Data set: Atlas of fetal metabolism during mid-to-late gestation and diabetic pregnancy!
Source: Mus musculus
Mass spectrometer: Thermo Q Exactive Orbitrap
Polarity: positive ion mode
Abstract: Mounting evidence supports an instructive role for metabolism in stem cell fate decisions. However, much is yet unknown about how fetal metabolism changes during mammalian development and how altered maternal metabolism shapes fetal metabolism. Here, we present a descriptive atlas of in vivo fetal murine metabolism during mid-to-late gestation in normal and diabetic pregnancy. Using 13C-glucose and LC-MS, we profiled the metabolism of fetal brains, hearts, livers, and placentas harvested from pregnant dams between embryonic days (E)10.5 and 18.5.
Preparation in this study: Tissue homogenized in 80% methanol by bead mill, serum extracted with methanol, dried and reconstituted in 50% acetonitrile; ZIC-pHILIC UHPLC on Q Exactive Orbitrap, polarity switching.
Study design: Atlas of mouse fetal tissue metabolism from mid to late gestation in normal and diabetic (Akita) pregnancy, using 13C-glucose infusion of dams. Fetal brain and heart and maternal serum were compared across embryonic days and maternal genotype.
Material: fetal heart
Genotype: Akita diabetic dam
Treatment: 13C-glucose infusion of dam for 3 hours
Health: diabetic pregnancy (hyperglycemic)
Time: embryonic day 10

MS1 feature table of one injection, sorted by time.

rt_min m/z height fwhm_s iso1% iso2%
10.40 293.0019 2.0e4 17 - -
10.40 372.0456 1.8e4 14 - -
10.40 150.9406 1.8e4 14 - -
10.40 273.9575 1.7e4 14 - -
10.40 174.1127 1.7e4 444 - -
10.40 232.9849 1.6e4 17 - -
10.40 176.0923 1.6e4 165 - -
10.40 604.1050 1.4e4 17 - -
10.40 342.2022 1.3e4 86 - -
10.40 312.1755 1.3e4 17 - -
10.40 146.0813 1.2e4 444 - -
10.40 289.9347 1.1e4 14 - -
10.40 346.0551 1.1e4 14 - -
10.40 220.1823 1.0e4 135 - -
10.40 205.1548 9.3e3 31 - -
10.40 348.0706 9.0e3 13 - -
10.40 200.1839 8.9e3 405 - -
10.40 428.2756 8.9e3 166 - -
10.40 253.1801 8.6e3 159 - -
10.40 158.0966 8.4e3 402 - -
10.40 144.1385 8.4e3 76 - -
10.40 80.0253 7.7e3 341 - -
10.40 201.1237 7.3e3 402 - -
10.40 116.1074 7.2e3 101 - -
10.40 195.0653 7.0e3 244 - -
10.40 224.1284 6.8e3 355 - -
10.40 242.1581 6.7e3 45 - -
10.40 297.2902 6.7e3 45 - -
10.40 333.0868 6.4e3 17 - -
10.40 115.0758 6.4e3 115 - -
10.40 354.2849 6.1e3 209 - -
10.40 286.2015 5.9e3 48 - -
10.46 195.0254 9.7e4 17 8 15
10.46 277.1031 7.3e4 13 - -
10.46 211.0030 4.8e4 17 - -
10.46 612.1279 4.7e4 17 - -
10.46 252.0294 4.0e4 17 - -
10.46 212.1752 4.0e4 17 - -
10.46 236.0518 3.1e4 17 - -
10.46 755.0928 2.8e4 17 - -
10.46 265.9758 2.7e4 13 - -
10.46 669.0794 2.6e4 17 48 56
10.46 281.9536 2.1e4 13 - -
10.46 558.1610 2.1e4 17 37 -
10.46 171.1380 1.5e4 172 - -
10.46 246.1337 1.5e4 238 - -
10.46 212.1153 1.5e4 38 - -
10.46 186.1239 1.2e4 213 - -
10.46 158.1653 1.1e4 86 - -
10.46 612.0721 1.0e4 14 - -
10.46 423.1830 9.1e3 31 - -
10.46 215.1028 8.9e3 38 - -
10.46 164.0919 8.5e3 122 - -
10.46 230.1750 8.5e3 62 - -
10.46 104.0826 7.4e3 41 - -
10.46 202.1074 7.1e3 382 - -
10.46 200.1285 7.0e3 69 - -
10.46 288.1958 6.9e3 31 - -
10.46 170.1290 6.3e3 24 - -
10.46 225.1961 5.8e3 122 - -
10.46 331.0024 5.3e3 38 - -
10.46 138.0664 5.2e3 35 - -
10.51 733.1085 1.1e5 17 33 18
10.51 212.1285 9.1e4 48 8 -
10.51 263.0874 7.5e4 17 - -
10.51 168.9899 4.8e4 20 - -
10.51 284.1969 4.6e4 156 - -
10.51 186.0164 2.8e4 20 - -
10.51 556.1381 2.7e4 14 - -
10.51 190.9719 2.1e4 20 - -
10.51 152.0918 1.5e4 24 - -
10.51 79.0136 1.4e4 14 - -
10.51 171.9998 1.4e4 14 - -
10.51 113.1078 1.0e4 223 - -
10.51 143.1545 9.2e3 204 - -
10.51 306.0755 7.7e3 34 - -
10.51 243.1374 7.1e3 45 - -
10.51 296.2585 6.9e3 77 - -
10.51 183.1018 6.7e3 361 - -
10.51 216.1234 6.6e3 112 - -
10.51 342.1700 6.5e3 334 - -
10.51 150.0762 6.5e3 355 - -
10.51 118.1006 6.0e3 45 - -
10.51 232.1183 6.0e3 66 - -
10.51 157.0861 5.7e3 327 - -
10.51 330.2027 5.3e3 24 - -
10.57 248.0765 6.7e4 17 - -
10.57 831.0761 4.0e4 14 - -
10.57 268.9924 3.3e4 17 - -
10.57 212.0523 2.8e4 38 - -
10.57 228.1232 2.5e4 169 - -
10.57 284.9701 1.9e4 17 - -
10.57 184.0354 1.6e4 27 - -
10.57 388.1096 1.5e4 14 - -
10.57 379.8965 1.3e4 21 - -
10.57 775.2121 1.1e4 14 - -
10.57 289.9254 9.9e3 14 - -
10.57 238.1801 8.8e3 406 - -
10.57 226.1078 8.2e3 45 - -
10.57 257.1687 8.2e3 260 - -
10.57 218.1388 7.3e3 368 - -
10.57 226.1801 6.6e3 88 - -
10.57 271.2267 6.2e3 341 - -
10.57 112.0510 5.6e3 81 - -
10.57 246.2432 5.5e3 31 - -
10.57 161.0924 5.3e3 34 - -
10.63 252.9771 1.7e5 17 - -
10.63 248.0218 1.2e5 17 - -
10.63 133.0280 1.1e5 17 - -
10.63 176.9617 6.3e4 27 - -
10.63 249.0718 4.0e4 17 - -
10.63 212.0153 3.0e4 31 - -
10.63 212.0105 2.6e4 69 - -
10.63 153.9572 2.2e4 17 - -
10.63 230.9951 2.0e4 14 - -
10.63 290.0725 1.9e4 20 - -
10.63 254.9731 1.8e4 14 - -
10.63 226.0460 1.1e4 17 - -
10.63 271.0537 8.8e3 14 - -
10.63 473.9755 8.8e3 17 - -
10.63 390.9187 7.6e3 14 - -
10.63 204.0867 7.3e3 34 - -
10.63 202.1441 7.1e3 358 - -
10.63 187.0967 6.3e3 109 - -
10.63 370.0005 4.9e3 56 - -
10.69 137.9833 1.9e5 17 - -
10.69 257.9324 1.1e5 21 - -
10.69 198.9436 3.7e4 31 - -
10.69 235.9506 3.7e4 17 - -
10.69 240.9059 3.7e4 21 - -
10.69 158.9127 3.6e4 31 - -
10.69 183.9654 3.0e4 31 - -
10.69 292.9421 2.9e4 21 - -
10.69 367.9709 2.8e4 14 - -
10.69 193.9883 2.7e4 27 - -
10.69 372.9262 2.6e4 14 - -
10.69 202.9975 2.3e4 28 - -
10.69 354.0261 2.1e4 31 - -
10.69 276.9646 1.9e4 17 - -
10.69 278.8618 1.8e4 24 - -
10.69 366.9093 1.7e4 14 - -
10.69 391.9586 1.7e4 14 - -
10.69 273.9064 1.5e4 17 - -
10.69 333.9685 1.4e4 17 - -
10.69 179.0099 1.4e4 14 - -
10.69 374.9413 1.4e4 17 - -
10.69 227.0301 1.4e4 14 - -
10.69 120.9570 1.2e4 14 - -
10.69 377.8818 1.2e4 14 - -
10.69 259.9284 1.1e4 14 - -
10.69 397.1025 9.7e3 14 - -
10.69 453.8636 9.5e3 14 - -
10.69 317.9912 8.9e3 14 - -
10.69 322.9467 8.5e3 17 - -
10.69 220.9155 8.2e3 14 - -
10.69 368.0410 7.2e3 21 - -
10.69 256.8801 6.9e3 14 - -
10.69 99.0558 6.8e3 296 - -
10.69 264.8839 6.3e3 14 - -
10.69 172.1697 5.9e3 77 - -
10.69 250.0382 4.5e3 14 - -
10.74 142.9387 1.8e5 28 - -
10.74 185.1287 8.3e4 28 19 -
10.74 262.8880 6.1e4 24 - -
10.74 502.0025 6.0e4 28 20 15
10.74 260.0013 4.2e4 28 - -
10.74 244.0237 4.2e4 28 - -
10.74 192.0505 3.1e4 14 - -
10.74 218.9749 2.7e4 28 - -
10.74 274.0322 1.7e4 17 - -
10.74 484.9759 1.6e4 24 - -
10.74 300.9743 1.3e4 28 - -
10.74 220.0819 1.2e4 17 - -
10.74 226.0346 1.1e4 17 - -
10.74 338.9240 1.1e4 17 - -
10.74 382.8366 9.4e3 14 - -
10.74 254.0659 8.9e3 24 - -
10.74 240.1709 8.6e3 31 - -
10.74 297.8975 8.5e3 17 - -
10.74 246.0208 6.7e3 21 - -
10.74 189.1487 4.8e3 24 - -
10.80 444.0316 2.4e4 48 19 -
10.80 210.0613 2.3e4 17 - -
10.80 506.9594 1.7e4 24 - -
10.80 240.9569 1.7e4 25 - -
10.80 310.0087 1.5e4 14 - -
10.80 316.9514 1.3e4 24 - -
10.80 221.0081 1.2e4 21 - -
10.80 318.8927 1.1e4 28 - -
10.80 240.9152 1.0e4 31 - -
10.80 236.9853 9.5e3 21 - -
10.80 144.9346 8.5e3 24 - -
10.80 229.1546 8.2e3 118 - -
10.80 523.9717 7.6e3 28 - -
10.80 92.0712 5.3e3 70 - -
10.86 179.1287 8.6e4 28 18 -
10.86 164.9207 3.9e4 24 - -
10.86 215.0163 3.2e4 17 - -
10.86 224.9791 2.9e4 24 - -
10.86 264.0716 1.6e4 17 - -
